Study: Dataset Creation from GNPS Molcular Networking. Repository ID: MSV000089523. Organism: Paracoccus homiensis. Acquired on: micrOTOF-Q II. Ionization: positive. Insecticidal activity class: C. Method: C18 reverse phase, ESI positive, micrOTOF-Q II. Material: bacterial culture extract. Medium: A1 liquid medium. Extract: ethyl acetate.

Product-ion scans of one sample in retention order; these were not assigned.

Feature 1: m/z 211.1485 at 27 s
96.1261:47 97.0673:612 98.0509:999 108.0987:152 110.0840:209 112.8915:84 113.0449:309 114.0911:173 114.9756:26 115.0501:899 115.8396:42 118.0566:267 127.0879:350 138.0457:162 138.1245:131 140.0395:42 169.0642:94 194.1145:225

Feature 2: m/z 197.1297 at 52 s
91.0441:759 98.0543:999 122.1032:448 141.1378:343

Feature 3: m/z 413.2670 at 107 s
160.9708:39 273.0256:143 287.1870:86 288.9375:118 301.1245:129 338.1166:97 344.1585:57 349.2254:68 350.9188:154 364.9123:165 365.9286:111 373.2503:100 375.9340:132 387.9859:143 395.0818:93 411.1109:64 413.2674:999

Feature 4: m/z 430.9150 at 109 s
90.9886:288 117.0538:108 158.9700:367 164.0763:158 226.9435:439 290.0395:93 290.9366:108 291.1559:93 294.9412:999 295.9451:288 317.9358:309 329.1708:144 334.1996:302 353.1830:323 360.8293:151 362.9141:208 364.3423:50 365.7603:137 372.3547:216 385.2019:122 428.2252:129 429.2950:316

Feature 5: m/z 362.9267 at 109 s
90.9716:522 158.9572:999 294.9353:324 295.2845:33 335.2202:192 339.2285:225 339.3434:159 361.3395:106

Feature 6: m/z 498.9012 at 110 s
90.9710:275 158.9638:154 159.9889:71 218.0402:38 226.9562:331 288.9282:90 289.9574:46 290.1335:59 290.9269:82 293.0585:26 294.9426:328 296.0011:61 361.1119:45 362.9233:999 364.1211:57 364.9830:58 365.1643:46 365.8827:29 366.8509:41 368.8853:49 389.4258:37 393.2888:33 424.7003:30 430.9177:236 432.9114:47 436.8678:33 437.0077:36 437.1854:65

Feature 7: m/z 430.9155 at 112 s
74.9867:50 90.9703:999 158.9587:476 226.9667:108 293.9334:128 294.9713:209 295.9220:39 296.8659:97 298.8639:97 308.9236:147 351.8491:77 352.9101:101 362.9250:186 429.3022:39

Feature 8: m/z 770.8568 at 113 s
90.9713:33 114.8804:33 158.9650:49 284.8837:30 288.9136:30 294.9385:33 340.9188:36 362.9275:361 363.9404:39 390.8090:35 394.8192:30 420.8770:58 428.8258:76 430.9099:999 431.9233:48 435.9617:34 436.8707:32 478.8409:36 480.8542:40 498.8982:324 499.8987:36 564.7908:46 566.8940:121 614.8058:38 616.8090:30 643.8200:32 692.8558:46 702.8970:65

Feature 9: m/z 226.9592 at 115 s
90.9711:597 95.0555:999 96.0430:305 97.0015:117 97.0664:260 98.0820:337 98.9083:91 109.0367:298 111.1119:318 112.1066:266 113.1007:143 121.0405:298 125.0646:266 126.0778:266 127.0966:97

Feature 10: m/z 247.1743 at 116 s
94.0606:313 96.0817:444 97.0731:999 98.0756:764 99.0664:97 100.0726:853 101.0954:78 102.0868:193 104.0651:250 106.0839:104 107.0779:125 109.0755:120 110.0874:110 111.0883:960 112.0909:203 113.1168:107 114.0851:449 116.0639:206 118.0839:167 120.0737:102 128.0653:128 132.1556:86 133.1317:73 142.1007:133 143.1142:248 160.1002:224 173.1425:138 188.1070:117

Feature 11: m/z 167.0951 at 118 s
93.0560:115 105.0658:23 106.0700:92 110.0709:99 122.0694:999 123.0698:92 138.9709:45 139.0952:284 148.1600:59

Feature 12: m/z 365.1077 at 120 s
97.0748:319 102.0896:375 104.0659:283 110.0620:786 111.0450:269 112.0465:999 117.0490:468 120.0449:340 121.0518:354 122.0671:808 123.0843:319 124.0768:985 126.0944:382 136.0730:305 137.0478:375 152.0797:333 223.8433:283 256.1374:276 265.1083:305 271.1368:297 293.1163:283 300.0304:333 305.0796:460 311.1386:319 317.1956:290 336.0593:305 337.1770:340 339.1812:453

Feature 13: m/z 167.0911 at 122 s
93.0435:239 94.0604:272 96.0864:52 106.0635:377 107.0673:164 108.0833:209 109.0780:123 121.9541:37 122.0682:999 123.0766:250 124.0191:41 124.0931:171 130.0614:101 134.0611:168 136.0793:194 137.0706:175 139.1079:127 149.0677:116 150.0597:153 165.1004:138

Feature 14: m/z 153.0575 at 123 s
89.0298:269 93.0591:305 94.0482:221 98.0584:185 99.0820:443 106.0583:215 107.0625:174 107.9795:114 108.0610:48 109.9103:78 110.0313:999 111.0389:353 122.0461:197 127.0853:293 136.0777:275 138.0382:221

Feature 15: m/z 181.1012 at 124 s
91.0477:189 93.0462:337 94.0527:228 95.0481:268 100.0448:261 103.0172:162 104.9454:56 106.0462:142 112.0527:116 119.0577:129 120.0617:255 121.0667:149 122.0671:999 123.0204:76 125.0696:364 128.0628:155 135.0870:103 135.1812:26 136.0740:215 139.0932:152 147.0534:179 148.0358:139

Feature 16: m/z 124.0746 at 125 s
108.0350:999

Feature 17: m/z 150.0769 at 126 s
58.8878:158 92.0166:368 93.0494:421 103.0467:337 108.0799:999 109.0461:252 118.0609:263 127.0346:231 127.1524:95 134.0470:379 150.0803:915

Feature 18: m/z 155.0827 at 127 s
95.0147:330 99.0849:999 100.0708:495 107.0428:378 114.0473:417 127.0935:446 128.0450:126 128.1136:271 129.0464:155 136.0734:407 155.0826:456

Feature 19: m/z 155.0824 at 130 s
96.0347:402 97.0238:340 98.0534:360 99.0885:999 107.0708:546 110.0501:422 111.0497:381 123.0644:577

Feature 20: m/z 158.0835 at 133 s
98.0535:949 102.0443:569 115.0529:370 116.0675:519 130.0656:999 132.0930:549 142.0634:460 143.0724:330

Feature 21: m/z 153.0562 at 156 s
108.0655:129 109.0510:189 110.0350:999 111.0288:185 118.0554:74 123.0935:95 135.8633:30

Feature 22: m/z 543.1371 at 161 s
94.0340:95 95.0209:98 97.0221:200 112.0497:999 142.0683:110 272.0746:720 273.0777:93 273.9694:93 277.9993:117 282.1286:115 283.0724:596 284.0875:296 285.1241:161 295.0699:105 299.0684:112 302.1266:95 315.0524:122 317.0547:132 325.0422:90 331.9919:105 339.4052:103 344.0497:103 354.0355:237 372.0764:103 382.0486:93 407.9699:107 427.0754:112 430.0654:103

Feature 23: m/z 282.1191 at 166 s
92.0194:158 94.0294:66 95.0779:116 96.0670:153 98.0902:137 106.0342:100 108.0769:141 109.0941:174 110.0514:182 112.0705:37 113.0304:178 119.0655:75 120.0768:158 124.0700:207 129.0488:191 132.8793:79 133.0538:891 137.0437:182 150.0711:999 151.0303:120 170.1114:199 261.0094:149 263.0754:145 264.1391:191 264.9380:66 266.0119:112 280.1195:133 282.1185:336

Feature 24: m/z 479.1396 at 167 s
99.0799:231 110.0843:245 113.0362:258 122.0674:320 124.0682:333 126.0825:272 127.0452:272 135.0090:591 137.0462:877 139.0286:292 148.0964:374 250.0898:238 251.0730:999 252.0622:598 267.0484:415 279.0457:251 282.1216:258 284.0359:245 285.0226:387 302.0423:313 303.0928:285 312.0285:238 314.0395:238 316.1929:238 317.0582:380 342.0047:306 391.0176:313 415.1544:238

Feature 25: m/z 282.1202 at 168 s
96.0753:115 98.0343:109 101.0983:109 104.0426:134 105.0308:184 106.0390:97 108.0006:50 108.0696:331 109.0514:343 109.9792:53 110.0485:59 111.0737:100 116.9586:172 121.0302:66 122.0779:119 124.0515:169 128.0431:181 133.0448:908 134.0540:134 144.0338:94 145.8178:84 147.0867:131 150.0845:737 155.0166:109 180.1047:103 211.8724:100 263.1699:112 282.1161:999

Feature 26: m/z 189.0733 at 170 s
89.0435:250 90.0318:315 97.0219:179 97.9720:92 99.0133:195 102.0600:239 110.0749:168 111.0377:282 117.0583:999 117.1426:103 118.0657:803 119.0646:201 123.0516:119 132.0723:440 144.0465:266 146.0710:179 147.0537:65 148.0665:288

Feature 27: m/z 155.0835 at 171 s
95.0152:240 98.0544:681 99.0849:767 108.0173:108 108.0789:651 127.0891:999 136.0679:294

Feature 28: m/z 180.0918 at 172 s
93.0087:71 94.0309:327 103.0499:318 107.0371:230 108.0418:230 110.0347:999 119.0297:248 120.0355:318 122.0688:663 134.0504:248 153.0332:336

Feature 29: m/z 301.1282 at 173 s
96.0034:145 97.0263:154 99.0210:43 105.0282:120 111.0730:457 113.9493:162 114.0559:98 119.0511:47 120.0466:192 121.0397:205 125.0997:218 148.0442:162 155.1003:115 164.0743:158 258.0376:162 273.0923:145 273.1825:184 274.9107:90 301.1273:999

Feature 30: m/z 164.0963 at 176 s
92.0470:565 93.0241:111 94.0328:999 98.0566:192 98.9659:414 105.0642:828 106.0522:454 107.0420:394 118.0646:293 119.0324:464 120.0549:232 121.0603:303 122.0571:666 123.0656:182 133.0432:303

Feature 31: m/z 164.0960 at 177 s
66.0102:151 92.9443:32 93.0297:159 94.0375:258 95.0496:290 103.0422:111 104.0682:28 105.0339:151 106.0692:170 107.0643:178 107.9765:75 108.0471:563 108.1096:147 109.0657:67 117.0663:127 120.0379:404 121.0637:999 123.8333:28 124.0471:123 132.0836:151 135.0606:266 148.0670:178

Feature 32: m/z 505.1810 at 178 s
96.0667:40 99.0417:61 110.0632:120 123.0771:39 132.0538:82 137.0441:999 138.0419:85 251.1268:87 260.1018:47 262.1009:70 267.0642:56 275.0719:241 282.1168:58 288.9951:88 291.0160:45 298.0866:40 325.9827:42 350.0905:41 354.1262:46 359.2058:48 363.0787:48 375.1048:46 378.0425:43 396.1103:47 413.0329:42 415.1263:41 449.0541:41 503.3150:62

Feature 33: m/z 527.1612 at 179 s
113.0443:372 122.0574:328 159.0731:430 259.0976:284 264.0834:277 265.1319:314 268.0759:518 275.0766:999 278.1046:343 281.1675:314 283.1476:438 284.1175:299 315.8734:314 323.1057:372 332.0914:277 344.9880:306 351.0238:321 352.0685:270 357.9514:365 370.0479:387 372.8512:270 374.9910:328 377.1539:306 381.1406:292 385.0924:277 396.0174:423 399.1516:314 476.9897:277

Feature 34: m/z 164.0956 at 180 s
91.9252:23 92.0172:52 93.0236:124 94.0368:464 95.0461:46 96.0491:122 97.0481:73 100.0669:91 101.0731:51 104.0421:69 105.0242:51 107.0332:245 108.0406:320 109.0288:60 110.0815:39 116.0462:88 119.0324:317 120.0421:908 120.9686:34 121.0496:999 122.0552:229 123.0640:91 124.0658:78 133.0496:59 145.0698:54 148.0597:109 164.0956:438

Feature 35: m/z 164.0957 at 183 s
86.0517:28 93.0297:254 94.0349:412 95.0537:102 96.0532:130 105.0273:95 106.0350:31 107.0331:159 108.0487:201 109.0271:105 110.0522:29 118.0468:22 119.0319:254 120.0426:501 121.0492:999 122.0551:247 123.0605:84 134.0843:28 137.0761:46 148.0589:111 149.0709:83 152.0334:45 164.0927:619

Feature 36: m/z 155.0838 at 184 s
82.0671:246 97.0657:318 98.0598:159 99.0839:538 108.0637:200 110.0663:241 115.1044:72 127.0833:999 128.0781:236 128.9890:51 136.0674:220 155.0838:686

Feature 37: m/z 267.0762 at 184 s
94.0234:300 95.0356:466 98.0560:522 99.0259:577 100.0671:333 102.1223:455 106.0454:488 107.0503:566 108.0512:999 108.9883:178 110.0773:255 112.0448:500 120.0391:400 121.0630:422 122.0536:389 136.0326:433 137.0622:921 265.0968:377

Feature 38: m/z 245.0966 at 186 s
95.0485:27 96.0502:53 97.0622:27 98.0599:122 99.0870:35 103.0592:20 109.0854:25 110.0676:32 114.0653:21 120.0779:41 121.0801:27 125.0705:999 126.0724:109 127.0475:38 135.0846:24 136.0803:21 148.0606:22 149.1327:21 153.1069:52 154.0661:37 181.0964:213 245.0972:38

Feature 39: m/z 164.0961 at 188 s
79.0494:27 92.0234:69 93.0310:95 94.0347:443 95.0461:97 96.0507:22 104.0253:22 105.0360:116 106.0387:103 107.0350:90 108.0468:307 109.0464:42 110.0581:53 119.0355:172 120.0445:544 121.0485:999 122.0570:269 123.0681:80 124.0600:47 134.0621:48 136.0403:42 137.0847:34 138.0807:22 148.0640:56 149.0677:154 150.0614:24 152.0393:71 162.0842:65

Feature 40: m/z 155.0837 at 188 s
85.0315:281 96.0367:252 98.0555:676 99.0878:999 100.0473:38 100.0930:190 107.0636:205 110.0598:428 112.1030:152 119.0552:228 126.0492:157 127.0838:923 128.0860:176

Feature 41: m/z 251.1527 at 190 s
93.0381:160 96.0381:30 99.0340:24 100.0554:37 104.8807:23 110.0699:999 111.0695:49 111.9949:47 112.0650:44 113.0271:33 119.0584:200 120.0337:36 121.0490:32 122.0739:45 130.0304:37 131.0579:26 136.0533:39 166.0503:38 173.1292:36

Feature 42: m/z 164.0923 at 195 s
63.9006:25 92.0176:99 93.0279:169 94.0363:655 95.0430:60 96.0543:114 105.0341:68 106.0397:27 107.0381:159 108.0462:200 109.0367:56 110.0934:28 112.0477:24 119.0363:294 120.0410:623 121.0472:999 122.0591:250 123.0649:120 124.0612:53 130.0528:24 133.0524:50 137.0805:35 148.0589:36 149.0680:94 150.0705:30 152.0340:85 162.0793:82 164.0946:629

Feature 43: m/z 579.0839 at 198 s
153.0974:115 264.1419:122 279.0524:150 286.0862:132 301.1324:110 306.9870:120 312.0037:102 317.0951:220 318.0158:180 332.1368:105 332.9953:317 334.9945:999 335.1118:152 337.1980:112 340.0287:170 351.9942:112 353.0092:170 371.9633:152 374.0749:130 376.0166:182 377.0424:137 425.1122:102 443.0715:150 463.1063:115 527.0596:107 543.1318:197 544.0813:127 545.1007:107

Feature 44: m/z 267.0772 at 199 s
97.0205:111 98.0979:74 105.0435:379 106.0532:305 107.1462:83 108.0497:259 114.0789:92 119.0638:398 121.0979:472 122.0588:805 124.0725:407 132.0414:398 134.0426:157 164.1025:240 265.0780:305 267.0737:999

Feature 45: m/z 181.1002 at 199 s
93.0737:428 95.0574:333 103.0589:333 106.0908:371 108.1140:219 125.0726:999 142.1633:323 148.0652:495

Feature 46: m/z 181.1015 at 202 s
91.0369:215 92.0409:694 93.0445:339 94.0603:726 95.0553:462 106.0423:339 106.9253:223 108.0705:595 108.9518:58 109.0605:413 109.9107:314 120.0657:330 121.0565:380 121.9984:355 125.0670:999 126.0272:413 131.0552:281 138.0518:702 153.0746:305

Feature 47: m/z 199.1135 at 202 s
93.0650:181 94.0606:239 95.0557:144 96.0060:202 97.0713:207 97.9992:154 98.0546:191 99.0358:260 99.0830:569 106.0577:260 107.0657:414 109.0732:489 113.0888:260 113.9564:133 115.0623:133 115.9805:345 120.0612:255 121.0714:207 123.0752:159 124.0230:213 125.0641:186 129.0542:229 129.9740:207 130.0586:319 153.1028:999 155.1568:239 179.0240:526 197.1149:133

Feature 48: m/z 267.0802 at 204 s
94.0348:264 95.0533:222 101.0494:305 105.0679:354 106.0716:62 106.9368:76 108.0830:312 109.0381:430 110.0380:312 119.0292:257 120.0480:451 120.9816:55 121.0544:104 122.0647:694 125.0774:333 135.0544:243 139.0955:298 179.0551:201 236.2614:437 265.1247:222 267.0816:999

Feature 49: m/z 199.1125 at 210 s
91.0506:96 94.0604:73 97.0706:120 98.0552:68 99.0880:134 101.0652:91 105.0526:106 107.0532:131 108.0593:176 109.0707:230 110.0817:211 114.8526:108 121.0749:113 122.0793:84 125.0675:999 127.0797:258 128.1027:155 129.1435:66 131.0546:115 133.0730:68 134.0731:98 135.0770:113 138.0687:80 152.0536:122 153.1117:310 173.1048:68 181.0892:145 199.1088:82

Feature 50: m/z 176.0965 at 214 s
90.9959:66 94.0357:97 98.0469:101 104.0430:224 105.0392:999 106.0572:167 113.0859:154 118.0614:163 120.0769:176 131.0734:150 136.0661:207 161.1077:194 176.0927:70

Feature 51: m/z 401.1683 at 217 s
107.0437:34 109.0364:51 110.0971:47 122.0714:149 123.0798:104 127.0415:35 132.0700:42 202.0592:39 250.1472:80 253.1240:57 255.0214:52 265.1281:47 279.0145:50 287.1085:62 289.1075:31 302.1922:29 306.0724:28 309.0611:38 324.0503:49 337.0982:31 350.0229:44 357.0951:35 373.1683:41 375.0912:37 386.2703:35 395.1123:36 399.2253:28 401.1667:999
